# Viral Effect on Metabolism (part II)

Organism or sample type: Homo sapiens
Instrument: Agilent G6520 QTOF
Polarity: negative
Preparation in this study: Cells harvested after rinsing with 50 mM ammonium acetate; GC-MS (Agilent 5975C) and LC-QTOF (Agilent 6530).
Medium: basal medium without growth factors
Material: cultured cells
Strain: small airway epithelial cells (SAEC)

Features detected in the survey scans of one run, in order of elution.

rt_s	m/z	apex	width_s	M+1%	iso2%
638	702.379	1.4e3	14	-	-
638	715.410	1.4e3	22	-	-
638	523.037	1.3e3	37	-	-
638	717.006	1.3e3	12	-	-
638	211.056	1.2e3	18	-	-
638	306.023	1.2e3	14	-	-
638	716.402	1.2e3	18	-	-
638	483.014	1.1e3	13	-	-
638	860.067	1.0e3	6	-	-
639	247.037	3.9e3	14	-	-
639	422.994	2.3e3	22	-	-
639	469.029	2.1e3	12	-	-
639	644.009	1.9e3	16	-	-
639	651.034	1.7e3	10	-	-
639	530.045	1.3e3	26	-	-
639	493.114	1.2e3	10	-	-
639	421.018	1.1e3	5	-	-
640	538.044	2.3e3	17	-	-
640	859.032	2.3e3	12	-	-
640	717.399	2.3e3	30	-	-
640	527.149	2.0e3	19	-	-
640	367.039	1.5e3	30	-	-
640	616.956	1.2e3	19	-	-
640	727.992	1.1e3	14	-	-
640	729.402	1.1e3	33	-	-
640	674.986	1.1e3	8	-	-
641	547.211	3.3e3	36	35	-
641	518.184	2.2e3	41	-	-
641	705.388	1.9e3	17	54	-
641	354.121	1.2e3	33	-	-
642	660.950	2.4e3	18	-	-
642	362.978	1.8e3	9	-	-
642	578.028	1.6e3	15	-	-
642	396.024	1.6e3	22	-	-
642	658.972	1.4e3	6	-	-
642	246.003	1.4e3	21	-	-
642	754.433	1.2e3	19	76	-
642	388.027	1.2e3	23	-	-
642	647.350	1.1e3	30	-	-
643	574.990	1.9e3	26	-	-
